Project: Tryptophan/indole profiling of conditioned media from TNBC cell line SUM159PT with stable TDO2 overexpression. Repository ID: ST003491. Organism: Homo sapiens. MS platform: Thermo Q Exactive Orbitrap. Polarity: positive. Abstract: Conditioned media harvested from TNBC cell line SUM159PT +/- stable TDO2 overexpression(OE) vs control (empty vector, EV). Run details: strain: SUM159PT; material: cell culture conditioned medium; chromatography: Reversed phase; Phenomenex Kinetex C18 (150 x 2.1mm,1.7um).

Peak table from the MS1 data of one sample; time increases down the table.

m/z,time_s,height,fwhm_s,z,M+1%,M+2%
852.476,164,2.8e3,6,-,-,-
833.650,164,2.7e3,9,-,-,-
748.584,164,2.6e3,8,-,-,-
734.569,165,7.3e4,24,1,44,11
787.603,165,4.7e4,12,1,59,26
832.511,165,2.6e4,13,-,-,-
854.494,165,1.2e4,7,1,43,-
732.553,165,8.5e3,7,-,-,-
830.494,165,7.4e3,10,-,-,-
811.668,165,7.3e3,17,1,54,-
812.616,165,6.9e3,11,-,-,-
879.496,165,4.9e3,4,-,-,-
87.398,165,4.7e3,7,-,-,-
703.575,165,4.4e3,12,1,56,-
84.508,165,4.0e3,10,-,-,-
81.617,165,3.6e3,5,-,-,-
781.555,165,3.4e3,11,-,-,-
233.111,165,2.9e3,2,-,-,-
224.988,165,2.8e3,6,-,-,-
814.628,165,2.7e3,3,1,53,-
771.573,165,2.7e3,16,-,-,-
807.571,165,2.4e3,11,-,-,-
824.555,165,2.4e3,5,-,-,-
256.263,166,1.2e4,3,-,-,-
101.071,167,2.4e5,2,-,-,-
84.057,167,1.1e4,6,-,-,-
270.279,167,4.6e3,2,-,-,-
139.050,167,4.6e3,9,-,-,-
74.096,168,5.5e4,3,-,-,-
104.107,168,3.4e4,3,1,6,-
122.924,168,9.1e3,3,-,-,-
282.279,168,4.5e3,3,-,-,-
274.873,168,3.5e3,8,-,-,-
540.446,169,2.8e3,7,-,-,-
112.087,169,4.6e3,8,-,-,-
124.087,170,7.8e4,41,-,-,-
84.064,170,7.1e4,3,-,-,-
74.096,170,6.8e4,6,-,-,-
496.420,170,3.8e3,4,-,-,-
87.398,170,3.6e3,3,-,-,-
452.394,170,3.6e3,5,-,-,-
83.065,170,3.1e3,4,-,-,-
81.617,170,2.5e3,3,-,-,-
258.899,170,2.5e3,6,-,-,-
101.071,170,3.1e5,4,-,-,-
408.368,170,7.8e3,4,-,-,-
79.990,170,5.5e3,7,-,-,-
391.341,170,4.5e3,5,1,24,-
105.046,170,2.8e3,6,-,-,-
107.070,171,3.3e3,5,-,-,-
369.297,171,2.4e4,3,1,26,-
413.323,171,1.1e4,4,-,-,-
364.342,171,9.4e3,3,-,-,-
392.373,171,3.7e3,5,-,-,-
212.164,171,3.2e3,27,-,-,-
151.096,171,2.6e3,6,-,-,-
325.271,172,8.2e3,2,-,-,-
130.086,172,3.1e3,4,-,-,-
501.376,172,3.1e3,5,-,-,-
752.558,172,2.9e3,4,-,-,-
226.180,172,2.7e4,3,1,19,-
457.349,172,1.1e4,5,-,-,-
408.308,172,8.4e3,2,-,-,-
354.336,172,8.0e3,3,-,-,-
209.153,172,7.4e3,3,-,-,-
376.318,172,6.2e3,3,-,-,-
900.476,172,4.5e3,4,-,-,-
876.475,172,4.4e3,3,1,28,-
198.185,172,4.2e3,3,-,-,-
84.508,172,3.9e3,4,-,-,-
336.326,172,3.7e3,3,-,-,-
173.132,172,3.6e3,5,-,-,-
81.617,172,3.1e3,3,-,-,-
104.107,174,5.3e4,2,-,-,-
102.091,174,1.5e4,36,-,-,-
112.087,174,7.4e3,3,-,-,-
156.042,174,3.8e3,7,-,-,-
105.038,174,2.5e3,4,-,-,-
228.196,176,2.6e4,8,1,15,-
244.191,176,1.7e4,5,1,12,-
209.154,176,5.4e3,3,-,-,-
408.308,176,4.9e3,3,-,-,-
191.143,176,2.6e3,3,-,-,-
84.058,176,5.4e3,4,-,-,-
122.924,177,5.3e3,4,-,-,-
87.398,178,2.8e3,9,-,-,-
248.056,178,2.5e3,6,-,-,-
101.071,178,3.3e5,8,1,0,-
74.096,178,8.9e4,7,-,-,-
104.107,178,3.4e4,2,-,-,-
103.050,178,6.3e3,58,-,-,-
368.425,178,5.9e3,10,-,-,-
754.535,178,3.2e3,9,-,-,-
105.039,178,2.9e3,5,-,-,-
187.126,178,2.7e3,17,-,-,-
89.068,180,5.8e4,5,-,-,-
69.045,180,2.8e4,21,-,-,-
74.060,180,1.4e4,21,-,-,-
80.948,180,1.4e5,3,-,-,-
99.055,180,3.5e3,7,-,-,-
105.046,180,3.1e3,5,-,-,-
158.154,181,5.7e3,30,-,-,-
766.535,181,2.9e3,32,1,63,-
369.428,181,2.6e3,15,-,-,-
84.508,181,2.6e3,7,-,-,-
384.347,181,2.5e3,3,-,-,-
274.873,182,2.7e3,5,-,-,-
840.526,185,4.5e3,5,-,-,-
814.509,185,3.3e3,14,-,-,-
199.180,185,2.6e3,7,-,-,-
90.977,185,6.4e4,6,-,-,-
310.310,185,7.1e3,4,-,-,-
105.038,185,2.4e3,5,-,-,-
122.924,186,8.7e3,2,-,-,-
225.196,186,2.7e3,21,-,-,-
105.042,187,4.8e5,10,-,-,-
101.071,187,3.4e5,12,-,-,-
80.948,187,1.8e5,12,-,-,-
89.068,187,9.4e4,8,-,-,-
90.977,187,7.8e4,6,-,-,-
102.128,187,4.7e4,12,-,-,-
163.001,187,5.0e3,7,-,-,-
106.039,187,4.4e3,13,-,-,-
227.154,187,3.7e3,30,-,-,-
254.823,187,2.7e3,7,-,-,-
124.087,187,1.1e5,13,-,-,-
84.064,187,5.5e4,6,-,-,-
113.071,187,1.5e4,6,-,-,-
83.058,187,5.4e3,3,-,-,-
116.107,187,3.0e3,16,-,-,-
127.123,189,3.7e3,3,-,-,-
81.045,189,6.5e4,2,-,-,-
140.082,189,2.9e4,3,-,-,-
99.055,189,2.5e4,3,-,-,-
366.373,189,1.4e4,4,1,25,-
179.093,189,9.1e3,2,-,-,-
98.071,189,6.9e3,4,-,-,-
71.060,189,6.8e3,3,-,-,-
85.076,189,4.8e3,6,-,-,-
111.092,189,3.3e3,12,-,-,-
117.066,189,2.9e3,3,-,-,-
100.039,189,2.5e3,3,-,-,-
80.049,192,6.6e3,28,-,-,-
122.924,192,9.7e3,7,-,-,-
79.990,192,7.5e3,7,-,-,-
76.039,192,7.2e3,14,-,-,-
88.068,192,6.6e3,18,-,-,-
156.042,192,6.3e3,4,-,-,-
105.042,193,5.5e5,5,1,5,-
101.071,193,3.4e5,3,1,5,-
80.948,193,2.1e5,3,-,-,-
90.977,193,9.3e4,4,1,1,-
102.128,193,6.3e4,4,-,-,-
84.057,193,9.1e3,6,-,-,-
181.930,193,6.1e3,13,-,-,-
104.024,193,4.4e3,4,-,-,-
163.001,193,3.8e3,4,-,-,-
106.950,193,3.5e3,4,-,-,-
334.202,193,2.4e3,19,-,-,-
112.087,193,5.8e3,3,-,-,-
254.248,193,4.1e3,15,-,-,-
236.162,193,3.2e3,6,-,-,-
136.022,194,1.8e4,56,-,-,-
86.096,194,5.1e3,4,-,-,-
256.820,194,3.8e3,4,-,-,-
107.060,194,3.5e3,7,-,-,-
105.042,195,5.6e5,2,-,-,-
146.980,195,1.4e5,35,-,-,-
124.087,195,1.3e5,16,1,6,-
74.096,195,1.2e5,10,-,-,-
89.068,195,9.9e4,6,-,-,-
121.974,195,6.4e4,13,1,3,-
104.107,195,3.9e4,3,-,-,-
69.045,195,3.8e4,22,1,4,-
96.922,195,2.1e4,13,-,-,-
100.076,195,1.6e4,61,-,-,-
239.118,195,1.6e4,56,-,-,-
84.044,195,1.0e4,13,-,-,-
179.933,195,9.9e3,11,-,-,-
213.147,195,8.4e3,6,-,-,-
83.058,195,8.2e3,6,-,-,-
196.865,195,7.7e3,5,-,-,-
684.203,195,7.6e3,5,-,-,-
311.126,195,7.1e3,6,-,-,-
173.078,195,7.0e3,24,-,-,-
281.165,195,7.0e3,13,1,26,-
878.493,195,6.5e3,9,-,-,-
208.891,195,6.3e3,4,-,-,-
352.153,195,5.7e3,6,-,-,-
150.128,195,5.2e3,47,-,-,-
332.331,195,4.8e3,10,-,-,-
294.939,195,4.6e3,5,-,-,-
128.107,195,4.2e3,5,-,-,-
240.232,195,3.9e3,4,-,-,-
274.881,195,3.8e3,6,-,-,-
254.823,195,3.5e3,4,-,-,-
94.065,195,3.5e3,10,-,-,-
125.082,195,3.4e3,5,-,-,-
233.110,195,3.4e3,9,-,-,-
175.954,195,3.2e3,6,-,-,-
130.095,195,2.9e3,9,-,-,-
106.001,195,2.9e3,11,-,-,-
352.897,195,2.7e3,3,-,-,-
142.123,195,2.7e3,17,-,-,-
359.240,195,2.6e3,9,-,-,-
733.557,195,2.6e3,7,-,-,-
195.123,195,2.5e3,9,-,-,-
144.976,195,2.5e3,12,-,-,-
811.668,195,2.5e3,5,-,-,-
172.152,195,2.4e3,14,-,-,-
284.294,196,3.7e3,3,-,-,-
104.107,197,3.1e4,4,-,-,-
310.310,198,2.4e4,3,1,21,-
686.201,198,2.8e3,7,1,61,-
90.977,199,7.6e4,9,-,-,-
304.300,199,7.5e3,4,-,-,-
84.057,199,6.8e3,7,-,-,-
226.216,199,4.2e3,32,-,-,-
866.541,199,4.0e3,8,-,-,-
685.203,199,3.9e3,3,-,-,-
232.896,199,3.3e3,4,-,-,-
81.045,199,7.9e4,2,-,-,-
99.055,199,2.7e4,2,-,-,-
85.040,199,2.6e4,3,-,-,-
140.082,199,2.6e4,2,-,-,-
163.098,199,1.6e4,4,-,-,-
95.060,199,1.2e4,2,-,-,-
179.093,199,8.4e3,2,-,-,-
71.060,199,6.6e3,2,-,-,-
96.056,199,4.4e3,3,-,-,-
110.071,199,3.8e3,3,-,-,-
110.020,202,1.5e4,10,-,-,-
759.572,202,3.3e3,10,-,-,-
104.107,203,5.6e4,2,-,-,-
336.326,203,5.5e3,3,-,-,-
81.045,204,1.7e5,2,-,-,-
113.071,204,8.6e4,2,-,-,-
140.082,204,5.5e4,3,-,-,-
95.060,204,2.1e4,2,-,-,-
71.060,204,2.0e4,4,-,-,-
179.093,204,1.8e4,2,-,-,-
80.049,204,8.7e3,21,-,-,-
110.071,204,5.4e3,4,-,-,-
112.062,204,2.5e3,6,-,-,-
857.514,206,5.4e3,10,1,53,-
121.040,206,2.9e3,7,-,-,-
140.082,207,1.7e4,2,-,-,-
179.093,207,1.4e4,2,-,-,-
80.948,208,2.2e5,8,-,-,-
90.977,208,1.0e5,2,-,-,-
102.128,208,5.7e4,5,-,-,-
107.967,208,3.5e4,20,-,-,-
110.020,208,3.0e4,7,-,-,-
104.107,208,1.9e4,2,-,-,-
758.568,208,9.3e3,4,-,-,-
198.862,208,8.7e3,5,-,-,-
125.071,208,7.7e3,21,-,-,-
810.594,208,7.6e3,4,1,36,-
83.058,208,6.5e3,9,-,-,-
878.493,208,6.2e3,7,-,-,-
780.551,208,4.2e3,6,-,-,-
236.162,208,3.8e3,4,-,-,-
110.522,208,3.4e3,5,-,-,-
240.121,208,3.3e3,18,-,-,-
220.865,208,3.1e3,7,-,-,-
89.507,208,3.0e3,4,-,-,-
281.842,208,2.9e3,5,-,-,-
109.076,208,2.4e3,12,-,-,-
239.106,208,1.2e4,2,-,-,-
250.177,208,7.0e3,10,-,-,-
355.152,209,2.4e3,7,-,-,-
84.057,210,7.6e3,5,-,-,-
136.112,210,2.9e3,7,-,-,-
89.068,210,8.8e4,9,-,-,-
166.097,210,7.1e3,49,-,-,-
266.172,210,2.9e3,5,-,-,-
399.308,210,2.4e3,19,-,-,-
81.045,211,7.4e4,2,-,-,-
85.040,211,2.6e4,3,-,-,-
99.055,211,2.4e4,2,-,-,-
100.063,211,2.3e4,4,-,-,-
140.082,211,2.1e4,2,-,-,-
83.063,211,7.4e3,10,-,-,-
71.060,211,7.1e3,3,-,-,-
89.068,213,6.6e4,4,-,-,-
123.092,213,2.6e3,5,-,-,-
110.020,214,2.5e4,11,-,-,-
84.057,216,5.8e3,4,-,-,-
391.284,216,4.0e3,3,-,-,-
413.266,216,3.7e3,3,-,-,-
110.522,216,2.8e3,5,-,-,-
105.045,216,2.6e3,5,-,-,-
239.106,216,9.7e3,5,-,-,-
277.062,216,2.5e3,9,-,-,-
808.582,217,2.0e4,8,-,-,-
99.055,217,8.7e3,2,-,-,-
304.299,217,6.2e3,7,-,-,-
85.040,217,5.7e3,3,-,-,-
393.297,217,4.4e3,2,-,-,-
268.263,217,4.3e3,5,-,-,-
744.553,217,3.8e3,8,1,59,-
758.568,217,7.8e3,7,1,47,-
757.554,217,7.7e3,7,-,-,-
879.497,217,3.8e3,7,-,-,-
240.232,217,3.8e3,20,-,-,-
172.956,217,2.9e3,12,-,-,-
867.543,217,2.7e3,8,1,75,-
814.509,217,2.6e3,8,1,47,-
858.522,217,2.5e3,7,-,-,-
783.570,218,8.6e3,8,1,61,-
732.554,218,3.8e3,7,1,61,-
80.948,218,1.9e5,9,-,-,-
104.107,219,2.9e4,3,1,6,-
254.823,219,2.8e3,7,-,-,-
102.128,219,5.5e4,4,-,-,-
766.535,219,2.5e3,8,-,-,-
107.967,220,3.6e4,5,-,-,-
200.859,221,2.7e3,9,-,-,-
90.977,221,2.4e5,2,-,-,-
74.096,221,2.1e5,5,1,5,-
82.945,221,9.3e4,6,-,-,-
104.107,221,5.0e4,2,-,-,-
123.971,221,2.5e4,11,-,-,-
138.906,221,2.4e4,10,-,-,-
140.903,221,1.6e4,10,-,-,-
122.924,221,1.4e4,4,-,-,-
185.115,221,1.3e4,8,-,-,-
196.865,221,1.2e4,7,-,-,-
103.131,221,1.1e4,2,-,-,-
198.862,221,1.0e4,8,-,-,-
147.984,221,9.4e3,10,-,-,-
156.042,221,9.4e3,2,-,-,-
102.074,221,7.9e3,2,-,-,-
206.952,221,7.1e3,4,-,-,-
190.902,221,5.9e3,7,-,-,-
112.087,221,5.9e3,2,-,-,-
112.896,221,5.6e3,3,-,-,-
163.001,221,5.4e3,4,-,-,-
225.881,221,5.0e3,4,-,-,-
256.820,221,4.9e3,7,-,-,-
281.842,221,4.4e3,5,-,-,-
306.819,221,4.4e3,6,-,-,-
402.824,221,3.6e3,3,-,-,-
274.873,221,3.5e3,2,-,-,-
165.113,221,3.5e3,3,-,-,-
308.816,221,3.0e3,5,-,-,-
314.779,221,2.7e3,3,-,-,-
87.092,221,2.7e3,3,-,-,-
429.319,221,2.5e3,4,-,-,-
127.123,221,2.5e3,5,-,-,-
80.948,222,2.7e5,4,-,-,-
206.894,222,2.6e4,3,-,-,-
165.925,222,1.7e4,4,-,-,-
179.933,222,7.8e3,7,-,-,-
276.878,222,6.5e3,3,-,-,-
223.884,222,6.2e3,4,-,-,-
231.928,222,5.8e3,9,-,-,-
132.987,222,5.8e3,4,-,-,-
830.494,222,4.5e3,2,-,-,-
266.849,222,4.2e3,3,-,-,-
334.837,222,4.2e3,3,-,-,-
264.852,222,3.9e3,3,-,-,-
876.569,222,3.8e3,3,-,-,-
332.839,222,3.7e3,3,-,-,-
283.840,222,3.0e3,5,-,-,-
220.865,222,3.0e3,4,-,-,-
224.865,222,2.9e3,3,-,-,-
210.888,222,2.8e3,3,-,-,-
216.923,222,1.8e5,3,1,2,31
89.068,222,1.3e5,9,1,4,-
352.897,222,3.7e4,2,-,-,-
420.885,222,2.3e4,2,-,-,-
135.003,222,1.9e4,5,-,-,-
208.891,222,1.6e4,3,-,-,-
233.913,222,1.6e4,3,-,-,-
342.869,222,1.4e4,2,-,-,-
184.889,222,1.3e4,2,-,-,-
270.977,222,1.2e4,3,-,-,-
274.881,222,1.2e4,3,-,-,-
354.894,222,1.1e4,2,-,-,-
410.856,222,1.1e4,2,-,-,-
150.932,222,1.0e4,3,-,-,-
316.848,222,9.6e3,2,-,-,-
88.068,222,8.7e3,7,-,-,-
98.919,222,8.2e3,3,-,-,-
878.492,222,7.7e3,8,-,-,-
235.910,222,6.8e3,3,-,-,-
854.494,222,6.7e3,8,-,-,-
344.866,222,6.3e3,2,-,-,-
189.962,222,6.3e3,3,-,-,-
481.283,222,5.9e3,2,-,-,-
167.922,222,5.9e3,2,-,-,-
291.871,222,4.8e3,2,-,-,-
222.867,222,4.8e3,3,-,-,-
900.476,222,4.0e3,5,1,61,-
359.858,222,3.8e3,2,-,-,-
250.903,222,3.8e3,3,-,-,-
876.475,222,3.8e3,3,1,56,-
293.868,222,3.5e3,2,-,-,-
174.014,222,3.2e3,5,-,-,-
